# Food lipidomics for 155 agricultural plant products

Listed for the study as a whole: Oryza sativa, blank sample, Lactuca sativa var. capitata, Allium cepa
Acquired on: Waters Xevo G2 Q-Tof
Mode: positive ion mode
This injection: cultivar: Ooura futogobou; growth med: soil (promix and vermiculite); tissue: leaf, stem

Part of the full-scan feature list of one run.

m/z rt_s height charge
966.8634 454 3.5e2 -
781.5579 454 3.3e2 -
445.3763 455 1.1e3 -
892.7364 455 8.3e2 -
552.4363 455 6.7e2 -
719.4631 455 3.8e2 -
631.6066 455 3.7e2 -
1109.8708 455 3.0e2 -
800.7353 455 2.9e2 -
597.4238 455 9.0e2 1
688.4689 455 5.7e2 -
1061.9115 455 4.7e2 1
535.5163 455 3.7e2 -
268.2210 455 3.6e2 -
445.3848 456 1.3e3 -
177.1643 456 1.2e3 -
444.3702 456 1.2e3 -
149.9314 456 1.1e3 -
149.0243 456 1.1e3 -
596.4994 456 5.0e2 -
543.4946 457 1.2e3 -
203.1800 457 1.2e3 -
391.3339 457 8.2e2 -
780.5653 457 6.2e2 -
754.6995 457 5.5e2 -
269.2289 457 5.1e2 -
1469.0057 457 5.0e2 -
1183.7623 457 4.9e2 -
784.5669 457 4.9e2 -
691.5284 457 4.4e2 -
137.1319 457 4.4e2 -
727.6991 457 3.3e2 -
333.2608 457 3.1e2 -
188.9581 458 1.1e3 -
551.4242 458 9.2e2 -
595.4550 458 9.0e2 -
170.1289 458 7.8e2 -
765.6486 458 6.2e2 -
543.4849 458 6.0e2 -
890.5402 458 5.4e2 -
695.4727 458 5.0e2 -
625.4191 458 4.7e2 -
1544.1738 458 4.3e2 -
759.5745 459 7.4e2 -
598.4204 459 6.1e2 -
697.4788 459 5.2e2 -
871.7056 459 3.1e2 -
561.5141 459 3.0e2 -
522.5316 459 8.6e2 -
909.7654 460 1.0e3 1
765.6374 460 9.3e2 -
1054.2978 460 8.8e2 1
713.5021 460 7.3e2 -
726.6861 460 5.1e2 -
891.5478 460 3.6e2 -
695.4518 460 3.6e2 -
1056.2896 461 1.1e3 -
897.7448 461 9.3e2 -
872.6388 461 7.5e2 -
909.7884 461 6.9e2 -
965.7999 461 5.0e2 -
535.5038 461 3.5e2 -
924.8099 461 3.1e2 -
764.6307 462 1.1e3 -
922.7904 462 9.8e2 -
899.7112 462 9.3e2 1
691.5119 462 5.8e2 -
1543.1912 462 4.6e2 -
1010.8467 462 3.9e2 -
792.7318 462 3.4e2 -
822.7803 462 3.1e2 -
190.9560 463 8.3e2 -
782.5674 463 7.4e2 -
915.6772 463 5.1e2 -
536.3603 463 5.1e2 -
822.8132 463 4.2e2 -
167.0360 463 3.9e2 -
652.6531 463 5.3e2 -
171.1463 463 2.8e2 -
931.8116 464 5.5e2 -
785.5816 464 3.9e2 -
147.9334 466 1.1e3 -
188.9547 466 4.4e2 -
758.5315 466 3.6e2 -
207.1540 466 3.4e2 -
872.5844 467 1.3e3 -
691.5017 467 4.2e2 -
696.4700 467 3.3e2 -
882.7410 467 5.5e2 -
780.6824 468 6.9e2 -
712.4941 468 6.7e2 -
203.1764 468 3.5e2 -
907.5166 468 3.2e2 -
772.5986 470 1.1e3 -
599.4895 470 8.3e2 -
217.1951 470 6.8e2 -
844.7143 470 6.2e2 -
191.1781 470 6.1e2 -
410.3927 470 5.3e2 -
1469.0187 470 4.9e2 -
889.5483 470 4.7e2 1
688.4954 470 4.0e2 -
111.0929 470 3.4e2 -
697.4778 470 3.3e2 -
747.6172 470 3.3e2 -
767.8669 470 3.0e2 -
581.4544 470 2.8e2 -
795.6742 472 1.4e3 -
746.5863 472 9.2e2 -
836.6980 472 5.9e2 -
167.0331 472 4.7e2 -
645.6152 472 4.1e2 -
489.3732 472 3.7e2 -
673.4816 472 3.5e2 -
207.1592 472 3.4e2 -
782.5335 472 3.3e2 -
745.6021 473 8.7e2 -
782.5754 473 7.5e2 -
708.6713 473 5.9e2 -
149.0226 473 5.6e2 -
715.5192 473 3.5e2 -
716.5081 473 3.2e2 -
795.7175 475 4.4e2 -
279.1607 475 4.0e2 -
1049.9097 475 3.0e2 1
391.2875 476 9.7e2 -
1077.8978 476 7.3e2 -
1001.8267 476 7.2e2 1
987.8492 476 7.1e2 -
876.7126 476 7.1e2 -
1000.8539 476 5.8e2 1
1062.8897 476 3.1e2 -
926.7914 477 5.4e2 -
575.5026 477 4.6e2 -
952.8085 477 4.2e2 -
410.3852 478 5.8e2 -
917.7104 478 5.8e2 -
986.8603 478 5.4e2 -
872.6432 478 3.5e2 -
890.0422 478 3.4e2 1
170.1271 479 8.2e2 -
692.5100 479 4.1e2 -
967.8016 479 4.0e2 -
1137.9315 479 3.6e2 -
910.7724 479 3.5e2 -
696.6243 480 6.8e2 -
1078.9064 480 6.4e2 -
924.7840 480 5.6e2 -
1012.8617 480 4.9e2 -
780.5386 480 4.2e2 -
794.7204 480 9.6e2 -
924.8056 480 7.3e2 -
925.8293 480 3.8e2 -
697.4883 480 2.8e2 -
758.5563 481 9.7e2 -
858.7530 481 5.8e2 -
719.4491 481 3.2e2 -
190.9551 482 8.6e2 -
767.6397 482 6.5e2 -
149.0260 482 5.8e2 -
392.2877 482 4.4e2 -
760.5826 482 3.7e2 -
575.4944 482 6.1e2 -
822.7745 482 4.4e2 -
782.7247 482 8.7e2 -
690.4942 482 7.7e2 -
859.7494 482 5.6e2 -
712.4668 482 4.0e2 -
1132.3400 483 6.3e2 -
893.5445 483 6.1e2 -
716.5213 483 3.9e2 -
139.1232 483 3.7e2 -
279.1572 483 3.2e2 -
199.1739 483 3.1e2 -
190.9573 483 8.3e2 -
821.7545 483 6.6e2 -
871.7379 483 6.1e2 -
715.4893 483 4.2e2 -
945.7988 483 3.9e2 -
1064.9337 483 2.9e2 -
1128.3129 483 1.0e3 1
125.1115 483 4.4e2 -
1132.3124 483 4.2e2 -
780.6596 483 3.3e2 -
702.6280 483 3.0e2 -
922.7840 483 6.9e2 -
604.6048 483 6.5e2 -
755.7270 483 4.7e2 -
1063.8927 483 3.3e2 -
241.2051 483 3.2e2 -
768.6563 483 2.9e2 -
923.8005 483 2.8e2 -
820.7395 484 1.1e3 -
766.6541 484 9.8e2 -
894.5568 484 3.4e2 -
118.0850 484 3.0e2 -
754.7402 484 7.0e2 -
695.4641 484 5.9e2 -
171.1524 484 3.8e2 -
922.7499 484 3.6e2 -
149.9317 484 8.5e2 -
822.7419 484 4.4e2 -
1078.9229 484 3.7e2 -
279.1626 484 2.8e2 -
821.7275 485 5.9e2 -
697.4634 485 3.1e2 -
963.8104 485 3.1e2 -
773.5166 485 2.9e2 -
688.4769 485 2.8e2 -
149.0241 485 7.6e2 -
820.7539 485 7.2e2 -
754.7254 485 7.0e2 -
783.7238 485 5.4e2 -
884.7894 485 3.9e2 -
114.0922 485 3.5e2 -
771.5027 485 3.0e2 -
1036.8395 485 6.9e2 -
713.5060 485 3.9e2 -
759.5847 485 3.3e2 -
825.5564 485 3.1e2 -
111.0940 485 3.1e2 -
338.3412 485 8.4e2 -
820.7256 485 7.5e2 -
782.5797 485 4.6e2 -
712.4924 486 5.4e2 -
169.1370 486 4.0e2 -
782.7180 486 9.0e2 -
923.7981 486 4.8e2 -
658.6053 486 3.8e2 -
780.6806 486 3.4e2 -
170.1523 486 2.9e2 -
717.5116 486 2.8e2 -
894.5270 486 7.7e2 -
111.0902 486 3.5e2 -
896.5301 486 3.1e2 -
1467.0327 486 3.0e2 -
898.7878 487 4.4e2 -
939.8000 487 3.5e2 -
766.6450 487 9.5e2 -
149.0201 487 6.8e2 -
691.5206 487 5.4e2 1
706.6466 487 4.3e2 -
893.5040 487 3.1e2 -
1129.3076 487 6.1e2 -
688.4922 487 5.4e2 -
724.6800 487 5.1e2 -
780.5615 487 5.1e2 -
822.8045 487 4.0e2 -
717.4444 487 3.9e2 -
425.3754 487 3.6e2 -
821.7516 487 3.1e2 -
183.1498 487 3.0e2 -
809.7443 488 7.4e2 -
1065.9102 488 4.4e2 -
712.4838 488 1.1e3 -
705.6271 488 8.6e2 -
782.7367 488 4.4e2 -
723.6880 488 3.0e2 -
846.7690 488 8.2e2 1
796.7192 488 5.0e2 -
171.1484 488 4.2e2 -
1038.9210 488 4.0e2 -
710.6795 488 3.5e2 -
894.5499 489 7.9e2 -
794.7287 489 6.9e2 -
774.5270 489 5.4e2 -
392.2846 489 4.4e2 -
1038.8517 489 3.6e2 -
897.7941 489 3.1e2 -
773.5339 489 8.9e2 -
890.0354 489 8.1e2 2
241.2048 489 5.2e2 -
199.1654 489 3.9e2 -
759.5669 489 3.6e2 -
772.5377 489 3.6e2 -
745.5758 489 3.5e2 -
1063.9176 489 1.1e3 -
169.1330 489 6.2e2 -
704.6506 489 5.4e2 -
576.5092 489 3.1e2 -
808.7369 489 1.2e3 -
538.4450 489 1.0e3 -
884.7628 489 8.0e2 -
794.7021 489 5.4e2 -
1025.8795 489 3.4e2 -
708.6604 490 1.0e3 1
889.5530 490 5.8e2 -
129.1044 490 5.5e2 -
1063.9618 490 4.0e2 -
718.5422 490 3.7e2 -
823.8051 490 3.4e2 -
820.7394 490 3.3e2 -
1064.9229 490 1.2e3 1
147.9328 490 1.0e3 -
684.6663 490 7.6e2 -
773.5197 490 6.0e2 -
169.1363 490 5.4e2 -
1048.9033 490 3.8e2 1
722.7240 490 3.0e2 -
391.2852 490 1.3e3 -
715.5190 490 7.6e2 -
873.5821 490 6.2e2 -
125.1073 490 3.0e2 -
721.7216 490 3.0e2 -
885.5610 490 2.9e2 -
872.6091 491 7.7e2 -
988.8806 491 4.0e2 -
111.0900 491 3.4e2 -
834.7397 491 3.4e2 -
848.7452 491 5.7e2 -
822.8099 491 3.8e2 -
783.5677 491 3.6e2 -
928.7768 491 3.0e2 -
848.7546 492 1.2e3 -
1063.8966 492 6.1e2 -
713.4937 492 5.8e2 -
849.7737 492 3.4e2 -
886.7575 492 3.1e2 -
942.8022 492 1.1e3 -
989.8666 492 8.0e2 -
894.6929 492 6.5e2 -
887.8031 492 6.3e2 1
716.5092 492 5.4e2 -
1037.8783 492 3.7e2 -
797.7135 492 3.7e2 -
685.6617 492 3.1e2 -
872.5609 493 8.2e2 -
886.7926 493 6.0e2 -
1002.8737 493 5.7e2 1
708.6791 493 4.7e2 -
392.2897 493 4.2e2 -
783.5545 493 3.7e2 -
1094.9182 493 3.3e2 -
988.8506 494 1.0e3 1
893.7035 494 9.5e2 -
714.5030 494 1.3e3 -
1050.9340 494 1.1e3 1
1051.8911 494 4.0e2 -
1050.9080 495 7.1e2 -
902.8171 495 4.4e2 -
782.5662 496 8.0e2 -
797.7464 496 7.6e2 -
746.6952 496 6.0e2 -
795.5139 496 4.4e2 -
709.5967 496 3.4e2 -
1391.2497 496 3.1e2 -
939.8075 497 1.4e3 -
872.5758 497 1.3e3 -
904.7265 497 4.8e2 -
895.5396 497 4.1e2 -
708.6446 498 6.2e2 -
538.4298 498 3.4e2 -
1064.8844 499 7.2e2 -
747.6842 499 3.5e2 -
158.1533 499 3.4e2 -
834.7532 499 6.0e2 1
760.5769 499 4.7e2 -
766.6372 499 4.3e2 -
907.5316 499 3.2e2 -
712.5163 499 3.1e2 -
118.0890 499 2.8e2 -
873.7965 499 1.3e3 -
796.7352 499 1.1e3 -
170.1288 499 1.1e3 -
708.6580 499 8.1e2 -
713.4965 499 5.6e2 -
903.7423 499 5.4e2 -
875.7607 499 3.4e2 -
716.5229 499 3.4e2 -
745.6471 499 3.0e2 -
114.0945 499 2.8e2 -
1065.9209 499 6.5e2 -
697.4795 499 2.8e2 -
1064.9198 500 5.2e2 -
1542.1996 500 3.0e2 -
149.9329 500 7.4e2 -
902.8068 500 4.7e2 -
926.7961 500 4.2e2 -
1014.8635 500 3.3e2 -
688.4793 500 2.8e2 -
715.5044 500 7.3e2 1
893.5500 500 6.8e2 1
900.8157 500 6.4e2 -
190.9532 500 6.0e2 -
169.1324 500 4.6e2 -
691.5188 501 5.5e2 -
968.8233 501 3.3e2 -
706.6524 501 6.5e2 -
925.8011 501 5.0e2 -
952.8557 501 3.8e2 -
279.1632 501 3.7e2 -
873.5798 501 3.5e2 -
825.0362 501 3.3e2 -
784.5802 501 3.2e2 -
719.4614 501 2.8e2 -
535.4200 501 6.8e2 -
786.5905 501 4.1e2 -
190.9577 502 9.0e2 -
712.4864 502 6.7e2 -
672.6277 502 6.2e2 -
